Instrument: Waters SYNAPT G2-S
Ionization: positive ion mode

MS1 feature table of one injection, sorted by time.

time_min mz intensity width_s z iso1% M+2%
17.81 643.205 1.4e3 59 - - -
17.81 756.305 1.0e3 185 - - -
17.81 499.153 8.7e2 42 - - -
17.81 401.983 7.7e2 72 - - -
17.81 118.065 7.1e2 79 - - -
17.87 723.281 2.2e3 33 - - -
17.87 774.202 1.7e3 66 - - -
17.87 757.186 9.4e2 67 - - -
17.87 184.169 7.1e2 26 - - -
17.87 212.200 6.9e2 46 - - -
17.95 802.338 2.2e3 247 - - -
17.95 639.173 1.3e3 50 - - -
17.95 718.257 1.3e3 43 - - -
17.95 804.216 9.9e2 50 - - -
17.95 717.210 8.9e2 92 - - -
18.01 214.252 2.0e3 268 - - -
18.01 631.143 1.7e3 197 - - -
18.01 782.258 1.1e3 50 - - -
18.01 347.305 1.1e3 121 - - -
18.01 283.262 8.5e2 160 - - -
18.10 818.213 1.8e3 62 - - -
18.10 708.260 1.7e3 183 - - -
18.10 371.226 1.3e3 273 - - -
18.10 705.176 1.2e3 135 - - -
18.10 769.274 6.8e2 24 - - -
18.16 713.208 9.6e2 42 - - -
18.16 745.239 8.8e2 33 - - -
18.16 402.357 7.6e2 71 - - -
18.24 782.142 2.0e3 159 - - -
18.24 744.197 1.8e3 16 - - -
18.24 804.222 1.6e3 244 - - -
18.24 177.112 1.2e3 152 - - -
18.24 823.364 1.0e3 46 - - -
18.24 817.239 9.6e2 97 - - -
18.24 783.297 8.8e2 26 - - -
18.24 813.270 8.5e2 97 - - -
18.24 432.085 6.4e2 33 - - -
18.30 520.136 2.1e3 155 - - -
18.30 703.140 2.1e3 130 - - -
18.30 743.177 1.6e3 105 - - -
18.30 673.049 1.5e3 62 - - -
18.30 718.251 1.4e3 76 - - -
18.30 769.288 1.0e3 24 - - -
18.30 735.164 9.6e2 33 - - -
18.30 490.168 8.7e2 62 - - -
18.30 690.201 8.2e2 24 - - -
18.30 237.232 7.3e2 33 - - -
18.36 686.236 1.7e3 50 - - -
18.36 417.032 1.5e3 92 - - -
18.36 195.185 1.1e3 242 - - -
18.36 579.223 9.0e2 83 - - -
18.36 181.158 8.1e2 26 - - -
18.36 714.216 7.7e2 33 - - -
18.36 225.196 6.5e2 42 - - -
18.36 543.124 5.8e2 16 - - -
18.44 648.116 2.7e3 156 - - -
18.44 525.209 2.2e3 142 - - -
18.44 744.232 1.9e3 176 - - -
18.44 657.076 1.4e3 55 - - -
18.44 242.284 1.2e3 247 - - -
18.44 452.099 1.0e3 29 - - -
18.44 735.255 9.3e2 102 - - -
18.44 714.223 7.9e2 59 - - -
18.50 768.298 1.6e3 38 - - -
18.50 825.272 1.6e3 54 - - -
18.50 725.144 1.5e3 223 - - -
18.50 138.091 1.3e3 264 - - -
18.50 701.175 1.3e3 147 - - -
18.50 732.193 1.1e3 140 - - -
18.50 515.536 1.0e3 121 - - -
18.50 839.264 9.4e2 38 - - -
18.50 346.309 7.2e2 76 - - -
18.50 509.359 6.4e2 33 - - -
18.59 807.295 1.5e3 109 - - -
18.59 708.255 1.3e3 26 - - -
18.59 757.245 8.9e2 84 - - -
18.59 653.182 7.9e2 38 - - -
18.59 531.235 7.5e2 29 - - -
18.59 659.069 7.0e2 29 - - -
18.59 309.188 6.9e2 59 - - -
18.65 683.200 1.6e3 109 - - -
18.65 775.210 1.5e3 123 - - -
18.65 769.238 1.0e3 135 - - -
18.65 124.087 7.2e2 84 - - -
18.73 789.209 3.2e3 314 - - -
18.73 842.282 2.4e3 273 - - -
18.73 803.226 2.2e3 143 - - -
18.73 661.114 2.2e3 42 - - -
18.73 837.244 1.9e3 121 1 57 52
18.73 804.206 1.5e3 121 - - -
18.73 825.306 1.3e3 100 - - -
18.73 805.252 9.1e2 34 - - -
18.73 722.271 9.0e2 85 - - -
18.73 787.592 8.4e2 38 - - -
18.73 137.046 7.8e2 21 - - -
18.73 820.351 7.1e2 38 - - -
18.79 824.272 2.8e3 147 - - -
18.79 836.183 1.3e3 138 - - -
18.79 801.210 1.2e3 42 - - -
18.79 328.207 1.1e3 76 - - -
18.79 521.138 9.1e2 16 - - -
18.79 769.310 8.1e2 26 - - -
18.85 730.195 3.2e3 181 - - -
18.85 782.247 1.9e3 133 - - -
18.85 773.176 9.7e2 97 - - -
18.85 722.153 9.4e2 181 - - -
18.85 684.089 9.1e2 88 - - -
18.85 616.179 8.6e2 29 - - -
18.93 785.210 2.4e3 160 - - -
18.93 744.221 1.6e3 59 1 57 -
18.93 744.189 1.2e3 59 - - -
18.93 845.223 6.8e2 50 - - -
18.99 773.216 3.1e3 251 1 72 -
18.99 721.272 2.0e3 55 - - -
18.99 811.144 1.8e3 92 - - -
18.99 747.165 1.5e3 209 - - -
18.99 662.145 1.4e3 42 - - -
18.99 687.160 1.2e3 109 - - -
18.99 640.188 8.8e2 55 - - -
18.99 807.261 8.7e2 64 - - -
18.99 717.208 7.2e2 42 - - -
18.99 727.237 6.9e2 64 - - -
19.08 837.235 2.3e3 59 - - -
19.08 772.183 1.5e3 160 - - -
19.08 662.222 1.3e3 55 - - -
19.08 803.329 9.8e2 55 1 66 -
19.08 430.387 8.9e2 385 - - -
19.08 139.123 8.7e2 309 - - -
19.08 765.278 8.6e2 126 - - -
19.08 283.173 7.0e2 50 - - -
19.08 710.204 6.5e2 47 - - -
19.14 743.192 3.7e3 97 - - -
19.14 785.218 2.4e3 159 - - -
19.14 679.250 1.7e3 88 - - -
19.14 399.356 1.4e3 176 - - -
19.14 555.123 1.4e3 244 - - -
19.14 784.191 1.1e3 93 - - -
19.14 817.244 1.0e3 67 - - -
19.14 803.346 9.1e2 42 - - -
19.14 344.298 8.4e2 117 - - -
19.14 182.190 7.6e2 76 - - -
19.22 793.162 2.4e3 176 - - -
19.22 691.138 1.8e3 156 1 35 -
19.22 825.138 1.7e3 138 - - -
19.22 726.222 1.7e3 114 - - -
19.22 757.185 1.6e3 59 - - -
19.22 589.108 9.1e2 85 - - -
19.22 704.141 9.0e2 88 - - -
19.22 745.209 8.5e2 43 - - -
19.22 577.517 8.1e2 42 - - -
19.22 496.163 7.6e2 38 - - -
19.22 308.233 5.8e2 24 - - -
19.22 289.140 5.7e2 34 - - -
19.28 731.192 2.3e3 190 - - -
19.28 825.129 9.9e2 45 - - -
19.28 568.161 6.6e2 88 - - -
19.34 835.179 2.3e3 135 - - -
19.34 811.263 1.7e3 88 - - -
19.34 757.191 1.3e3 85 - - -
19.34 843.278 1.1e3 100 - - -
19.34 593.153 1.0e3 75 - - -
19.34 451.134 9.4e2 135 - - -
19.34 683.191 9.1e2 105 - - -
19.34 772.192 9.0e2 38 - - -
19.34 671.183 8.3e2 97 - - -
19.34 823.367 8.2e2 83 - - -
19.34 509.359 7.5e2 95 - - -
19.34 393.207 6.6e2 24 - - -
19.42 743.226 4.9e3 131 - - -
19.42 721.149 2.9e3 247 1 33 -
19.42 825.275 2.2e3 75 - - -
19.42 841.157 2.1e3 192 - - -
19.42 721.247 1.3e3 38 - - -
19.42 402.357 8.4e2 26 - - -
19.42 306.305 8.1e2 139 - - -
19.42 206.117 7.1e2 54 - - -
19.48 679.126 2.5e3 143 - - -
19.48 789.195 2.1e3 47 - - -
19.48 273.166 1.2e3 240 - - -
19.48 533.173 1.2e3 47 - - -
19.48 212.200 1.0e3 154 - - -
19.48 326.964 9.3e2 75 - - -
19.48 783.296 8.2e2 47 - - -
19.48 714.226 7.7e2 37 - - -
19.48 837.218 7.2e2 21 - - -
19.48 495.192 7.0e2 43 - - -
19.57 539.152 1.4e3 97 - - -
19.57 804.230 9.6e2 47 - - -
19.57 468.074 9.3e2 193 - - -
19.57 617.128 8.5e2 38 - - -
19.57 829.242 7.9e2 72 - - -
19.63 743.202 2.1e3 34 - - -
19.63 824.283 1.6e3 42 - - -
19.63 752.232 1.2e3 54 - - -
19.63 523.298 9.3e2 85 - - -
19.63 250.190 8.8e2 85 - - -
19.63 668.616 8.0e2 109 - - -
19.63 521.134 7.9e2 24 - - -
19.71 700.169 4.1e3 235 - - -
19.71 840.158 3.8e3 164 - - -
19.71 722.249 1.2e3 92 - - -
19.71 799.324 1.1e3 64 - - -
19.71 738.269 1.1e3 138 1 50 -
19.71 644.142 1.1e3 126 - - -
19.71 805.214 9.9e2 29 - - -
19.71 487.505 9.1e2 289 - - -
19.71 827.223 7.7e2 159 - - -
19.71 428.390 5.2e2 26 - - -
19.77 811.134 2.1e3 97 - - -
19.77 519.137 1.9e3 45 - - -
19.77 639.193 1.5e3 47 - - -
19.77 715.175 1.3e3 314 - - -
19.77 499.150 1.0e3 114 - - -
19.77 659.069 8.9e2 206 - - -
19.77 805.256 8.9e2 33 - - -
19.77 784.142 8.7e2 52 - - -
19.77 583.176 8.0e2 42 - - -
19.77 252.206 6.6e2 45 - - -
19.83 811.272 1.8e3 50 1 45 -
19.83 635.106 1.6e3 105 - - -
19.83 804.203 1.1e3 54 - - -
19.83 739.153 1.0e3 214 - - -
19.83 593.276 1.0e3 50 - - -
19.83 824.183 8.9e2 72 - - -
19.83 416.370 8.3e2 55 - - -
19.83 827.299 7.2e2 88 - - -
19.91 557.092 3.0e3 180 - - -
19.91 743.183 2.1e3 38 - - -
19.91 158.117 1.8e3 45 - - -
19.91 649.118 1.2e3 109 - - -
19.91 807.291 1.2e3 55 - - -
19.91 617.123 9.8e2 171 - - -
19.91 849.246 9.1e2 38 - - -
19.91 839.267 8.5e2 33 - - -
19.91 757.238 6.8e2 62 - - -
19.91 347.183 6.8e2 26 - - -
19.91 829.236 6.5e2 37 - - -
19.91 223.216 6.2e2 38 - - -
19.91 125.107 5.8e2 54 - - -
19.97 661.118 2.0e3 85 - - -
19.97 762.203 1.7e3 38 - - -
19.97 793.260 1.1e3 140 - - -
19.97 184.170 9.2e2 150 - - -
19.97 786.594 8.6e2 83 - - -
19.97 800.330 8.2e2 50 - - -
19.97 803.342 7.2e2 88 - - -
19.97 331.208 6.5e2 130 - - -
20.06 709.119 1.5e3 26 - - -
20.06 747.264 1.3e3 50 - - -
20.06 782.261 9.4e2 33 - - -
20.06 802.349 7.8e2 42 - - -
20.06 329.315 7.7e2 133 - - -
20.06 635.172 7.0e2 29 - - -
20.12 743.238 1.7e3 62 - - -
20.12 757.180 1.2e3 47 - - -
20.12 787.313 1.1e3 71 - - -
20.12 744.208 1.0e3 59 - - -
20.12 449.159 9.8e2 29 - - -
20.12 237.232 8.2e2 83 - - -
20.12 743.167 8.0e2 45 - - -
20.20 823.184 1.4e3 147 - - -
20.20 756.124 8.1e2 67 - - -
20.20 167.154 8.0e2 163 - - -
20.20 807.273 6.8e2 43 - - -
20.20 575.251 5.7e2 29 - - -
20.26 631.142 1.4e3 138 - - -
20.26 705.229 1.1e3 47 - - -
20.26 551.189 1.0e3 62 - - -
20.26 813.270 6.7e2 67 - - -
20.26 534.108 6.6e2 104 - - -
20.26 457.270 4.8e2 37 - - -
20.32 713.216 1.4e3 248 - - -
20.32 825.279 1.0e3 93 - - -
20.32 686.234 9.9e2 155 - - -
20.32 561.370 5.8e2 21 - - -
20.40 743.217 2.2e3 50 - - -
20.40 768.305 1.5e3 168 - - -
20.40 826.143 8.1e2 138 - - -
20.40 322.130 6.6e2 34 - - -
20.40 389.228 6.3e2 24 - - -
20.40 727.223 5.3e2 29 - - -
20.46 837.207 1.7e3 88 - - -
20.46 825.297 1.2e3 55 - - -
20.46 674.234 1.2e3 43 - - -
20.46 752.226 1.2e3 34 - - -
20.46 799.336 9.3e2 67 - - -
20.46 715.183 8.9e2 42 - - -
20.46 594.274 6.7e2 29 - - -
20.55 764.266 1.4e3 71 - - -
20.55 743.303 8.5e2 21 - - -
20.55 743.174 7.6e2 21 - - -
20.55 842.267 7.1e2 83 - - -
20.55 220.169 5.5e2 50 - - -
20.61 700.071 1.8e3 55 1 68 -
20.61 345.203 1.1e3 125 - - -
20.61 738.274 9.4e2 79 - - -
20.61 533.139 6.7e2 126 - - -
20.61 679.235 5.5e2 29 - - -
20.61 793.256 5.5e2 21 - - -
20.69 511.100 1.6e3 34 - - -
20.69 104.107 1.0e3 50 - - -
20.69 661.378 9.9e2 181 - - -
20.69 731.182 9.7e2 38 - - -
20.69 393.207 9.6e2 97 - - -
20.69 711.171 5.0e2 26 - - -
20.69 297.216 3.9e2 33 - - -
20.75 705.403 9.0e2 188 - - -
20.75 388.392 6.0e2 126 - - -
20.81 722.505 3.0e3 121 - - -
20.81 634.098 1.3e3 21 1 59 -
20.81 793.152 1.2e3 41 - - -
20.81 789.220 1.2e3 67 - - -
20.81 747.257 1.0e3 24 - - -
20.81 789.194 9.5e2 38 - - -
20.81 721.271 9.3e2 34 - - -
20.81 523.301 7.7e2 43 - - -
20.81 475.150 5.7e2 38 - - -
20.81 744.197 5.5e2 34 - - -
20.89 783.200 8.8e2 34 - - -
20.89 541.256 8.2e2 46 - - -
20.89 320.715 6.2e2 46 - - -
20.95 539.344 1.9e3 188 1 34 -
20.95 325.328 1.0e3 264 - - -
20.95 772.173 5.8e2 38 - - -
20.95 477.292 5.6e2 38 - - -
20.95 804.202 5.1e2 21 - - -
21.03 567.165 8.8e2 34 - - -
21.03 684.095 8.5e2 33 - - -
21.03 176.875 6.8e2 88 - - -
21.09 807.287 8.5e2 67 - - -
21.09 515.346 6.8e2 66 - - -
21.09 517.347 6.0e2 88 - - -
21.18 685.228 3.2e3 112 - - -
21.18 799.329 1.0e3 93 - - -
21.18 725.228 9.0e2 17 - - -
21.18 725.146 7.8e2 112 - - -
21.18 787.319 6.1e2 33 - - -
21.18 242.239 4.6e2 41 - - -
21.24 836.246 8.4e2 51 - - -
21.24 627.324 6.5e2 130 - - -
21.24 166.159 5.6e2 33 - - -
21.24 537.291 5.0e2 34 - - -
21.30 639.185 1.5e3 83 - - -
21.30 114.893 1.4e3 117 - - -
21.30 783.154 1.4e3 46 - - -
21.30 648.122 1.2e3 41 - - -
21.30 803.233 1.2e3 55 - - -
21.30 784.147 9.7e2 26 - - -
21.30 841.167 9.3e2 38 - - -
21.30 732.194 8.3e2 167 - - -
21.30 821.231 7.8e2 50 - - -
21.30 818.240 7.1e2 45 - - -
21.30 539.275 6.6e2 59 - - -
21.30 675.097 5.3e2 50 - - -
21.30 170.129 5.2e2 50 - - -
21.30 103.955 5.0e2 46 - - -
21.30 621.394 4.9e2 34 - - -
21.38 674.047 1.2e3 323 - - -
21.38 747.263 9.5e2 42 - - -
21.38 662.224 8.3e2 38 - - -
21.44 743.192 2.3e3 33 1 30 -
21.44 785.209 1.4e3 38 - - -
21.44 837.219 1.0e3 66 - - -
21.44 248.186 8.0e2 50 - - -
21.44 722.154 6.6e2 50 - - -
21.44 721.245 6.2e2 97 - - -
21.44 838.198 5.9e2 29 - - -
21.44 443.131 5.9e2 22 - - -
21.44 167.154 5.5e2 76 - - -
21.52 661.115 1.6e3 45 - - -
21.52 429.087 1.5e3 41 - - -
21.52 744.212 7.0e2 46 - - -
21.52 803.331 6.7e2 83 - - -
21.52 437.234 5.8e2 38 - - -
21.52 820.349 5.2e2 38 - - -
21.58 739.155 1.1e3 33 - - -
21.58 744.236 1.0e3 55 - - -
21.58 784.137 9.3e2 38 - - -
21.58 710.122 7.1e2 84 - - -
21.58 702.063 6.8e2 38 - - -
21.58 761.321 6.0e2 38 - - -
21.58 649.238 4.6e2 47 - - -
21.67 825.293 1.1e3 83 - - -
21.67 819.230 9.7e2 242 - - -
21.67 468.072 9.1e2 33 - - -
21.67 786.306 9.0e2 29 - - -
21.67 812.274 8.0e2 92 - - -
21.67 805.256 6.9e2 24 - - -
21.67 687.235 6.6e2 26 - - -
21.67 589.106 6.2e2 42 - - -
21.67 454.211 5.5e2 100 - - -
21.67 372.329 5.3e2 42 - - -
21.73 722.496 1.5e3 24 - - -
21.73 842.292 1.3e3 54 - - -
21.73 583.298 8.2e2 152 - - -
21.73 195.157 5.9e2 51 - - -
21.73 389.226 5.7e2 34 - - -
21.73 223.217 5.5e2 45 - - -
21.73 709.266 5.2e2 38 - - -
21.79 662.213 7.7e2 34 - - -
